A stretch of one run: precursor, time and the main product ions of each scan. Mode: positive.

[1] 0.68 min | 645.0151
173.039 61
260.980 85
282.998 64
295.021 61
321.057 61
392.123 55
438.945 91
443.545 85
459.190 48
461.950 58
472.114 70
472.474 64
508.994 61
519.006 55
537.045 58
557.219 55
569.689 58
583.984 73
591.980 73
600.591 73
624.991 52
645.006 100

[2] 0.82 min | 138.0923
126.039 8
138.092 100

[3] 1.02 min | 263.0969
116.074 6
117.073 8
127.115 7
160.059 10
163.000 8
163.037 6
164.041 7
199.099 33
200.095 8
216.976 8
218.072 8
222.075 5
232.072 11
233.086 5
251.981 6
253.077 8
260.109 9
261.013 8
261.133 8
263.099 100

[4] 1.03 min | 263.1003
145.101 38
147.083 37
158.068 46
170.967 35
175.100 50
205.018 31
232.080 100
233.078 50
245.089 42

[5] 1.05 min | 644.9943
226.953 54
313.034 86
319.046 84
325.262 76
381.045 97
382.893 70
386.823 100
395.470 65
399.442 73
460.303 92
515.961 92
544.940 81
563.385 65
622.749 43

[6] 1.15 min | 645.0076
206.078 26
259.984 26
329.811 20
359.900 29
373.064 20
467.265 35
528.812 27
530.001 47
555.973 27
557.273 30
574.808 24
576.546 31
582.911 31
595.007 18
602.016 30
605.911 33
621.983 27
645.007 100

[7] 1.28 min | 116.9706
90.951 95
116.969 100

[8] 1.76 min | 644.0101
202.051 4
205.043 9
248.105 4
260.894 5
406.913 4
425.896 8
460.799 5
491.827 4
518.863 5
539.856 6
557.101 4
559.940 5
574.041 4
618.615 4
622.044 4
641.054 9
641.998 7
644.010 100

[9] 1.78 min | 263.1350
247.232 4
250.044 4
261.080 4
261.131 100
263.138 33

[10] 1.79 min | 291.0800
137.092 4
185.029 5
207.056 7
214.104 5
231.087 10
233.055 5
236.932 6
244.039 5
246.880 4
249.027 7
250.887 6
262.957 6
273.128 4
288.935 6
289.090 100
289.211 5
291.078 56

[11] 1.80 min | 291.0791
145.014 3
148.901 4
180.015 3
203.019 4
205.020 4
207.105 5
209.912 4
221.080 7
221.879 7
223.006 5
231.079 8
232.088 5
250.953 10
258.953 5
274.037 4
289.091 100
291.081 45

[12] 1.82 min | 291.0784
133.018 3
148.990 6
157.023 5
177.019 7
177.052 5
186.924 6
195.054 8
205.034 5
211.963 5
231.085 16
232.066 7
232.092 6
233.068 7
238.931 3
272.848 4
289.088 100
289.152 6
291.080 54

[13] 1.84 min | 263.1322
261.132 100

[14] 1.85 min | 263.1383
144.864 3
146.044 3
167.105 4
193.069 7
202.125 4
213.959 4
246.045 3
261.132 100
263.137 27

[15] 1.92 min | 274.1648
139.084 19
142.067 15
146.985 26
192.136 28
194.953 22
210.150 23
215.082 25
217.100 23
228.158 100
228.797 20
257.094 20
272.293 33

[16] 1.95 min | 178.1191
95.084 11
120.053 12
148.089 5
150.014 6
158.971 6
172.954 17
178.123 100

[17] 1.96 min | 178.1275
84.959 34
92.058 24
107.071 25
119.047 100
136.931 20
149.011 25
150.014 26
151.001 28
167.025 21

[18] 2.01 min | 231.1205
99.079 8
148.082 6
149.909 8
150.113 5
152.006 7
159.078 7
170.943 8
181.097 8
182.062 10
223.012 6
231.121 100

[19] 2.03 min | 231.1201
142.084 9
150.952 5
188.124 7
188.921 5
197.006 5
212.131 5
231.120 100

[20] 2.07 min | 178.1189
91.054 100
102.999 65
117.069 48
119.025 42
119.050 40
158.964 71
172.942 54

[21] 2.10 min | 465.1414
155.062 9
188.042 8
194.023 5
226.993 7
235.110 7
254.983 6
265.115 10
268.868 9
288.855 6
309.136 5
317.089 5
327.037 5
337.848 6
345.112 6
351.162 7
363.009 7
377.331 7
384.055 5
419.081 6
427.990 6
463.124 5
465.136 100

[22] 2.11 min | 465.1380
154.935 5
206.999 8
225.007 11
229.957 5
265.039 7
268.891 6
283.112 5
305.092 5
308.104 5
313.048 6
329.922 6
373.113 5
403.220 5
407.199 6
430.161 5
431.109 5
434.794 5
437.994 5
441.247 5
445.528 6
461.184 5
465.137 100

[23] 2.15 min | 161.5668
100.997 10
104.030 17
117.041 16
119.003 11
126.043 74
131.001 12
135.049 13
139.054 100
140.057 12
143.003 16
145.020 49
148.042 16
148.060 29
157.022 11

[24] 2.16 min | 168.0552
79.022 2
84.959 5
97.993 2
100.026 2
100.992 1
113.037 2
115.004 2
125.989 3
126.044 9
130.980 1
137.008 1
139.052 25
140.948 1
143.994 1
147.036 4
148.057 13
149.011 1
149.966 1
151.091 1
162.003 1
164.060 2
168.054 100

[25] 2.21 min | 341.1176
105.071 5
107.009 4
149.073 6
161.131 5
175.075 6
175.096 5
181.047 12
181.109 7
187.835 4
189.050 4
212.102 5
220.050 6
240.163 5
273.851 4
276.861 5
283.148 7
298.063 4
299.072 7
301.125 5
302.040 4
315.038 7
341.119 100

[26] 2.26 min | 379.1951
101.063 7
144.069 7
163.032 7
177.048 8
188.968 7
204.044 8
205.998 7
207.056 7
234.943 7
275.006 7
279.079 7
283.098 7
285.164 8
303.137 9
335.105 10
338.037 8
355.189 6
361.076 8
361.150 22
377.131 10
377.199 14
379.195 100

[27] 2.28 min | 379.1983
116.068 12
129.102 8
135.117 9
146.975 9
208.907 7
234.038 9
243.074 10
261.123 11
271.938 7
280.068 8
300.176 7
307.949 10
308.716 10
318.952 9
319.205 9
335.137 12
336.190 7
346.950 6
361.148 24
377.142 18
377.187 14
379.194 100

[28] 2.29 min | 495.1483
81.070 8
91.050 8
122.074 7
133.086 6
171.139 6
189.044 7
193.099 6
194.942 6
195.060 6
229.019 5
287.145 7
292.068 6
316.859 6
319.119 7
349.062 6
379.066 6
386.019 7
468.457 8
492.208 8
493.133 7
493.167 10
495.151 100

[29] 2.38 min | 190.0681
100.028 3
122.059 3
124.989 3
125.986 1
126.044 6
127.047 2
130.046 2
132.954 1
133.102 3
135.049 4
138.052 3
139.052 16
148.056 3
159.032 2
161.066 38
163.029 2
166.975 2
168.052 1
169.040 2
178.999 2
181.034 3
190.068 100

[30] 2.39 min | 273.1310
107.047 6
157.087 6
170.935 8
190.967 8
191.101 5
192.177 6
205.003 8
210.088 6
214.870 8
238.108 5
247.101 6
271.155 5
273.131 100

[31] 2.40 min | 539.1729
184.026 42
200.041 30
224.082 40
271.991 29
283.121 60
287.163 37
294.889 33
313.158 36
324.108 29
327.158 38
328.155 33
335.091 33
359.657 43
393.198 29
408.056 31
419.232 100
437.215 49
457.822 37
462.733 35
507.497 31
519.211 30
536.242 30

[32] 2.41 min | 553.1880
199.068 5
237.213 8
240.084 7
250.018 6
295.011 6
326.147 5
331.171 6
340.087 7
370.743 6
375.185 6
377.043 6
401.015 6
408.174 5
415.263 9
439.244 6
484.010 7
524.794 5
534.264 5
543.147 6
551.272 5
551.304 7
553.189 100

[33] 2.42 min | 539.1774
200.919 5
216.916 4
273.007 4
281.057 6
283.118 4
327.142 4
331.131 4
331.176 4
339.041 5
361.227 4
412.200 4
419.226 16
432.213 5
477.100 5
479.129 7
489.011 5
506.411 4
507.490 5
525.096 5
537.235 12
537.307 4
539.173 100

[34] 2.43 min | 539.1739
178.934 7
200.028 7
223.148 5
232.097 5
258.033 5
308.971 6
336.933 5
358.990 5
367.163 5
407.198 7
419.228 10
420.232 5
431.914 6
439.246 9
466.886 6
467.070 6
492.109 5
493.268 7
500.668 8
510.859 5
537.219 5
539.173 100

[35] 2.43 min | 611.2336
97.031 8
167.102 9
217.107 9
299.027 10
347.158 8
362.951 9
415.025 9
428.099 8
432.448 10
485.104 8
502.865 10
525.266 8
528.038 11
534.598 8
538.097 10
543.759 8
544.107 10
566.091 8
567.203 8
591.278 8
609.218 12
611.229 100

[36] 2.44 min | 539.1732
125.127 8
194.073 7
201.089 6
215.004 6
256.092 6
282.003 5
287.132 6
307.117 13
315.050 5
353.812 7
386.961 5
408.040 5
418.113 6
419.226 5
427.211 5
435.082 5
437.236 5
479.244 5
480.951 7
508.170 5
520.239 6
539.179 100

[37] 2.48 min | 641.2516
89.060 17
133.087 26
134.089 5
156.011 12
177.111 11
271.032 14
273.035 3
371.228 100
372.234 16
373.234 4

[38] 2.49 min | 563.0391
152.112 3
169.087 3
253.056 4
271.032 3
293.013 100
293.098 7
294.016 11
295.002 5
311.022 4
311.037 5
385.092 4
425.011 6
434.166 4
478.956 4
481.260 13

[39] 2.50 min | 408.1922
349.184 48
350.188 10
408.192 100

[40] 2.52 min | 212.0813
83.085 3
100.029 2
113.036 3
120.083 3
126.044 10
135.053 3
138.034 3
139.051 10
139.081 3
148.049 3
151.028 2
152.058 3
161.067 21
174.075 10
177.982 2
179.017 4
181.064 9
183.078 27
190.814 3
195.121 2
203.069 4
212.082 100

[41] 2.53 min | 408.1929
349.184 62
350.189 7
408.193 100

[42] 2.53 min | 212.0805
84.960 7
120.027 6
126.044 8
135.048 5
139.054 15
146.041 5
147.060 6
161.066 34
162.009 4
163.026 9
168.052 4
174.075 9
177.058 7
180.092 6
183.077 41
196.125 3
207.060 3
212.080 100

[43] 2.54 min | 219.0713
98.066 7
113.016 8
115.007 7
119.048 7
131.070 6
135.051 10
139.033 7
139.052 6
146.042 21
148.055 6
149.095 9
159.047 5
161.062 8
168.056 48
174.102 9
175.102 6
183.101 7
188.076 5
189.048 6
190.068 44
194.941 9
219.070 100

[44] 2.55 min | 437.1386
134.015 4
158.966 4
177.042 18
180.032 5
191.018 4
209.060 5
219.009 7
225.093 4
226.050 5
239.090 7
269.221 7
272.016 4
292.116 5
300.031 7
321.135 8
360.413 6
364.102 6
377.137 4
379.138 9
393.199 9
435.223 18
437.138 100

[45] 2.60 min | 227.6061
100.991 7
117.139 6
139.053 12
143.001 7
145.018 21
146.961 5
152.062 5
161.066 49
163.027 23
174.071 5
175.035 4
183.078 41
186.957 5
187.027 4
189.045 26
193.047 4
205.038 4
205.091 100
207.010 4
207.056 46
218.091 10
225.065 12

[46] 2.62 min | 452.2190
393.210 63
394.213 10
452.218 100

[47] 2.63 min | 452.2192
393.209 65
394.216 11
452.220 100

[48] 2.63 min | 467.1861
349.186 3
407.189 20
408.194 4
465.194 100
467.191 17

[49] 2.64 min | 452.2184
393.210 70
394.215 11
452.218 100

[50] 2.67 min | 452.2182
116.071 4
151.174 4
165.086 3
221.055 3
221.815 3
250.070 3
293.936 4
303.140 4
329.743 3
338.994 4
345.074 3
349.178 3
352.103 3
369.154 3
375.109 3
375.288 3
388.181 4
393.210 60
394.220 6
449.230 3
450.238 3
452.219 100

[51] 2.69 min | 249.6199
126.047 4
139.050 15
141.097 4
145.018 33
148.055 4
152.060 6
161.066 49
163.028 32
174.071 10
181.039 13
183.080 29
189.046 33
205.092 43
206.093 6
207.055 33
215.061 3
225.067 5
227.104 100
228.104 9
231.052 7
233.071 32
234.081 5

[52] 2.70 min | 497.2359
437.236 17
438.240 3
495.241 100
497.237 49

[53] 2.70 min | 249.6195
139.052 7
145.017 32
148.028 6
161.067 36
163.027 17
174.074 9
179.030 7
181.041 15
182.071 7
183.078 38
189.043 37
196.095 10
197.085 5
197.802 8
205.091 41
207.055 56
213.159 6
215.061 6
227.106 100
228.110 8
233.070 44
234.074 10

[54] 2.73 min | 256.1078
80.074 7
89.059 10
139.048 7
146.042 14
147.039 14
151.028 7
159.049 22
161.066 42
168.055 16
174.070 13
181.064 20
183.081 22
196.091 15
205.092 27
207.054 9
215.035 7
225.088 9
226.083 7
233.062 10
234.102 11
249.037 9
256.107 100

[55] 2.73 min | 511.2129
451.214 16
452.216 3
509.221 100
511.217 22

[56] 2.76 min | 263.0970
100.012 15
110.974 10
133.018 16
139.051 11
146.042 46
155.048 20
159.051 12
159.081 12
161.070 17
174.080 16
181.062 48
183.081 26
203.071 15
205.017 10
209.158 11
217.078 13
221.036 10
225.057 10
225.087 15
234.078 15
240.096 24
263.095 100

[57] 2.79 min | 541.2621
271.128 1
481.261 9
482.264 3
539.268 37
541.263 100

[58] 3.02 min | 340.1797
89.060 3
91.063 1
133.088 2
163.064 1
166.092 2
184.224 1
188.105 1
207.058 1
233.064 1
276.695 1
309.259 1
316.160 1
337.672 2
338.174 5
338.672 2
340.178 100

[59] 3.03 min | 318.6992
80.055 14
87.044 3
89.060 100
90.064 6
102.068 28
111.075 6
124.083 18
131.070 4
133.086 77
134.089 4
146.093 3
155.102 19
168.113 3
177.112 46
199.127 5
221.138 11

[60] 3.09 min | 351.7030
87.044 4
89.060 100
90.065 3
103.038 5
133.087 44
144.077 56
147.100 5
153.073 4
166.091 52
167.092 4
175.096 3
177.111 26
181.071 4
188.104 21
210.115 7
221.135 8
232.134 5
254.140 3
265.161 4
283.175 5
331.175 3

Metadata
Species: Homo sapiens
Acquired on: maXis
Study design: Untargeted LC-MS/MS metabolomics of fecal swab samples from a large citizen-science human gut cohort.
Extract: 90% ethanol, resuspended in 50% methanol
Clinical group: healthy
Material: feces
Dataset: AmericanGut3K dataset
